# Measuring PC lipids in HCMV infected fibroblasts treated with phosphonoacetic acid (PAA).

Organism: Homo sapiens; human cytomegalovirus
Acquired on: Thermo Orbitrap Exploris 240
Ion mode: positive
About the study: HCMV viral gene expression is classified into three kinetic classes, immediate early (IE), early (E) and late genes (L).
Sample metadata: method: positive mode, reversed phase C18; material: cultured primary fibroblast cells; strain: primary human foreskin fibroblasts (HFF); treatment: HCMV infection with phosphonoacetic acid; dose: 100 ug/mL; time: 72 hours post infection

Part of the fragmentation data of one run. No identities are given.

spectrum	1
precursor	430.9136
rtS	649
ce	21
mass/charge  rel. int.
430.9145  19
158.9640  100
64.9775  6
60.0808  8
END

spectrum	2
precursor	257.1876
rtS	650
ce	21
mass/charge  rel. int.
257.1875  100
197.9809  1
196.0058  2
195.0126  4
END

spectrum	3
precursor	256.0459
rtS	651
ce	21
mass/charge  rel. int.
256.0460  100
194.0092  68
125.1071  7
88.0757  7
END

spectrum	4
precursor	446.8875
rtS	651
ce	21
mass/charge  rel. int.
174.9382  100
149.0229  68
126.1625  52
112.0269  58
56.0766  49
END

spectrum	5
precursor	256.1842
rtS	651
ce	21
mass/charge  rel. int.
256.1840  100
194.0093  5
88.0757  1
END

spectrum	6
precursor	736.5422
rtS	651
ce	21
mass/charge  rel. int.
736.5418  100
663.4531  16
607.3906  17
551.3272  8
495.2636  5
309.1471  3
288.9418  3
270.1254  3
169.9954  3
152.8450  2
103.0760  3
88.1119  3
81.8950  2
END

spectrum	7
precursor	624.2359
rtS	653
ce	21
mass/charge  rel. int.
624.2332  22
565.5665  28
537.5349  14
295.1033  11
221.0848  12
117.8852  9
88.1121  100
END

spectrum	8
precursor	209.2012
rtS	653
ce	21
mass/charge  rel. int.
209.2012  100
167.0338  1
149.0234  5
END

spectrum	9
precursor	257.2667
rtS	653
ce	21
mass/charge  rel. int.
257.2668  100
244.1306  1
203.9714  1
203.9089  1
200.0168  1
196.0052  2
195.0127  2
103.9625  1
END

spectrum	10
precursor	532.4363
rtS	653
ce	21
mass/charge  rel. int.
399.2949  41
396.2802  42
182.9530  52
142.1227  100
END

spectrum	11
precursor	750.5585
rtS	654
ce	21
mass/charge  rel. int.
750.5577  59
88.1120  100
END

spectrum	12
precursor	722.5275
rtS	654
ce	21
mass/charge  rel. int.
722.5266  100
663.4534  36
607.3905  32
551.3274  24
495.2658  11
464.7354  2
355.2133  2
293.1142  2
234.1926  2
139.9077  2
113.0367  2
85.0737  2
84.9349  2
END

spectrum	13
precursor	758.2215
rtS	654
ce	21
mass/charge  rel. int.
758.2220  100
503.1063  11
429.0877  10
415.0366  14
359.0287  12
355.0703  6
341.0186  7
299.0619  24
281.0514  13
239.0951  5
225.0437  5
221.0846  7
184.0730  17
149.0448  8
END

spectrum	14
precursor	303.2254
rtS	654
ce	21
mass/charge  rel. int.
203.0688  8
148.1203  9
133.9541  9
102.1277  100
52.0063  8
END

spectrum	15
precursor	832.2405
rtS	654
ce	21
mass/charge  rel. int.
832.2386  100
745.4705  9
540.4346  7
421.9733  6
359.0292  7
355.0698  51
281.0519  13
247.7460  6
239.0950  12
225.0440  6
221.0845  10
184.0736  10
93.0335  6
END

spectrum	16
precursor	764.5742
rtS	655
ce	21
mass/charge  rel. int.
764.5735  39
102.1276  100
END

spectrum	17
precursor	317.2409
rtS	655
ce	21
mass/charge  rel. int.
284.7969  11
111.9624  11
102.1277  100
50.9902  12
END

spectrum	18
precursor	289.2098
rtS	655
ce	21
mass/charge  rel. int.
103.0349  11
88.1121  100
80.0754  10
55.0617  11
END

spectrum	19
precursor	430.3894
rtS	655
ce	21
mass/charge  rel. int.
430.3888  11
158.9641  100
64.9775  16
60.0808  9
END

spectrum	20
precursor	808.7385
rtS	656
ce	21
mass/charge  rel. int.
808.7391  100
764.1946  22
625.5196  27
354.7117  20
308.9226  21
149.8651  20
121.1379  24
102.1278  24
96.0936  21
90.1108  25
END

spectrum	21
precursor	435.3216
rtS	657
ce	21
mass/charge  rel. int.
435.3262  100
386.8495  32
274.9195  26
97.0656  26
END

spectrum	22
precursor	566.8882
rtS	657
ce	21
mass/charge  rel. int.
430.9133  36
328.3391  59
327.3375  58
311.3133  89
310.3300  74
310.3091  71
300.3094  76
299.3054  100
283.2821  83
282.2972  35
282.2787  81
281.2948  57
158.9640  80
95.9573  43
END

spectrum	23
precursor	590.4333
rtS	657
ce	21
mass/charge  rel. int.
563.6100  18
248.7956  18
150.1640  19
102.1278  100
77.9827  17
END

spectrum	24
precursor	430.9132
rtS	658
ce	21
mass/charge  rel. int.
430.9164  17
158.9640  100
64.9775  8
60.0809  7
END

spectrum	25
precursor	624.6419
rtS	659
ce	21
mass/charge  rel. int.
569.3183  9
565.5652  23
537.5347  11
535.9737  7
513.2595  12
426.3902  7
352.8961  9
295.1034  12
267.0859  8
239.0958  9
158.9640  14
110.1282  6
91.9588  7
88.1120  100
END

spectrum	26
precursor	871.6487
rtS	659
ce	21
mass/charge  rel. int.
333.8045  14
288.3236  14
237.7878  14
209.2010  100
184.0735  32
177.8690  15
END

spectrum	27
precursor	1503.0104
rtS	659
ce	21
mass/charge  rel. int.
1503.0052  100
1453.9823  6
1449.3035  4
1256.6233  4
1115.5159  5
900.4847  11
899.4783  14
882.4681  6
881.4659  6
604.5390  7
603.5324  6
530.2784  4
278.9394  7
159.6310  4
END

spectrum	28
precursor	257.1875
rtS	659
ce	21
mass/charge  rel. int.
257.1876  100
253.7230  1
235.2296  1
202.0886  2
195.0125  3
184.8589  1
152.9029  1
76.0038  1
54.9182  1
END

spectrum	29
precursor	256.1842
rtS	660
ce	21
mass/charge  rel. int.
256.1840  100
194.0092  5
125.1072  1
END

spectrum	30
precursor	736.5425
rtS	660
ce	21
mass/charge  rel. int.
736.5430  100
663.4531  12
607.3905  11
551.3282  8
495.2650  5
400.2044  3
308.7528  3
158.9639  2
END

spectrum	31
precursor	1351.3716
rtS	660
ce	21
mass/charge  rel. int.
430.0892  23
429.0897  52
415.0359  35
359.0283  45
357.0677  27
356.0714  50
355.0703  100
341.0178  34
299.0613  56
281.0509  36
239.0954  48
225.0436  49
221.0846  80
149.0451  44
END

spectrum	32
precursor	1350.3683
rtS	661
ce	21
mass/charge  rel. int.
1350.3719  100
429.0883  16
415.0364  6
359.0289  13
355.0699  35
341.0179  9
299.0612  20
295.1028  5
285.0103  5
281.0507  14
239.0949  8
225.0431  12
221.0845  18
149.0450  11
END

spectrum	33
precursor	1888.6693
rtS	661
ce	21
mass/charge  rel. int.
1277.2822  84
1259.3073  85
705.3722  84
531.6390  91
523.0223  78
483.3174  76
436.6747  100
353.9552  86
300.6094  73
237.6362  79
205.5411  91
203.0702  76
163.5224  78
160.7379  80
END

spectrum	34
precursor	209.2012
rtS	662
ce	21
mass/charge  rel. int.
209.2009  100
167.0336  1
149.0231  4
END

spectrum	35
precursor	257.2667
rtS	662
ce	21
mass/charge  rel. int.
257.2668  100
241.8125  1
196.0052  2
195.0130  3
88.0756  1
53.0253  1
51.9183  1
END

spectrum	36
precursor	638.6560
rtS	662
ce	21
mass/charge  rel. int.
566.5681  24
538.5364  27
533.1721  16
507.2171  15
405.3210  17
156.8366  18
144.9921  15
107.1069  16
103.1313  33
102.1276  100
68.9217  16
END

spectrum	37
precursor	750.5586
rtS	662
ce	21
mass/charge  rel. int.
750.5582  58
88.1120  100
END

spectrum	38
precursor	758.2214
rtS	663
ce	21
mass/charge  rel. int.
758.2211  100
503.1075  9
429.0883  13
415.0366  18
359.0289  10
355.0698  12
341.0173  11
299.0619  29
281.0516  15
239.0939  5
225.0426  6
221.0845  9
184.0731  18
149.0446  10
END

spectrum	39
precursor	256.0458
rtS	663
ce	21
mass/charge  rel. int.
256.0461  100
194.0093  66
88.0757  8
END

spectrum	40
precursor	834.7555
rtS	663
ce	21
mass/charge  rel. int.
834.7597  94
747.4886  100
487.5414  21
372.1374  24
357.0691  38
356.0713  38
355.0709  54
299.0628  25
172.1700  59
END

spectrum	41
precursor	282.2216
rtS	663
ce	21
mass/charge  rel. int.
282.2217  100
269.2346  4
223.9858  4
END

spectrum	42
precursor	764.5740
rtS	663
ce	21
mass/charge  rel. int.
764.5737  36
102.1276  100
END

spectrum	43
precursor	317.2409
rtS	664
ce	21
mass/charge  rel. int.
299.1615  16
258.8965  14
173.0928  14
105.9320  13
102.1276  100
59.0658  13
END

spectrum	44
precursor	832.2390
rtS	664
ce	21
mass/charge  rel. int.
832.2383  100
760.2369  8
429.0870  10
415.0368  16
355.0699  62
299.0622  24
281.0513  11
256.2032  8
239.0944  10
221.0849  8
184.0731  11
170.1897  8
158.9647  8
149.0446  9
END

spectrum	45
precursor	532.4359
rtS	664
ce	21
mass/charge  rel. int.
374.8508  52
366.0191  57
341.6366  49
152.6476  55
142.1228  100
126.2109  48
124.5391  61
115.1944  61
102.6987  55
92.4405  55
90.6112  47
79.7727  51
67.5767  49
62.5276  49
END

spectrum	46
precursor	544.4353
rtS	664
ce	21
mass/charge  rel. int.
513.0318  77
287.6925  64
227.0836  100
158.9644  97
146.0916  55
102.1272  68
59.0404  61
END

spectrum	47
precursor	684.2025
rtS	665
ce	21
mass/charge  rel. int.
684.2026  100
502.7768  4
429.0888  27
359.0281  20
355.0697  16
341.0177  12
299.0626  4
281.0524  4
239.0949  5
221.0848  7
149.0450  4
143.0160  7
102.1279  5
73.0468  5
END

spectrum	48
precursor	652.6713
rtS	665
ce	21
mass/charge  rel. int.
652.6724  36
648.9550  7
565.5692  9
518.9082  6
448.8247  7
446.0874  6
268.8232  7
236.1567  6
183.1419  6
130.1279  6
88.1121  100
77.0477  8
END

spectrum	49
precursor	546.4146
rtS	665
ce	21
mass/charge  rel. int.
410.1403  58
298.8835  49
230.9884  54
156.1380  100
60.0847  52
END

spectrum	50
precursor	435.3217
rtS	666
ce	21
mass/charge  rel. int.
435.3268  100
349.7721  33
152.1385  27
75.8986  30
END

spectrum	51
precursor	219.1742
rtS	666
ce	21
mass/charge  rel. int.
219.1743  100
130.9722  2
END

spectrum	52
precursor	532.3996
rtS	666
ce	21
mass/charge  rel. int.
518.4395  28
500.0443  28
445.2222  23
389.3748  26
311.8332  28
142.1227  100
128.8394  28
69.0919  24
END

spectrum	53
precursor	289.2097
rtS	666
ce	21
mass/charge  rel. int.
262.2916  13
221.2831  11
107.9759  13
88.1120  100
80.0479  11
END

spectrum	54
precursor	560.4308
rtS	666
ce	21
mass/charge  rel. int.
517.4462  45
270.2617  39
235.7519  38
185.8527  41
170.1545  70
158.9644  100
118.1598  40
END

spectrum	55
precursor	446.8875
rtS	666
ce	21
mass/charge  rel. int.
174.9381  100
172.0837  48
149.0231  81
END

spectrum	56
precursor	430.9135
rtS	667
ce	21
mass/charge  rel. int.
430.9133  16
158.9641  100
64.9774  7
60.0809  8
END

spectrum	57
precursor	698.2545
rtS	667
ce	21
mass/charge  rel. int.
698.2556  100
652.7020  16
412.8695  15
369.1225  21
295.1031  20
256.8475  15
240.2438  16
239.0950  19
225.0432  24
221.0846  18
155.1858  14
129.0334  15
102.1276  19
74.0965  20
END

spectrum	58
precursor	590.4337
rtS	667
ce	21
mass/charge  rel. int.
590.4250  33
308.2321  15
223.1393  16
134.8229  18
133.0646  19
102.1276  100
68.0011  16
END

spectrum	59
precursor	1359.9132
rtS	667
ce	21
mass/charge  rel. int.
714.6623  88
370.7340  100
260.3331  90
173.2498  88
148.1467  88
END

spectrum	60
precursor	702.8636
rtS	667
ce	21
mass/charge  rel. int.
689.1915  39
680.6728  45
644.3808  47
184.0734  85
158.9641  100
END
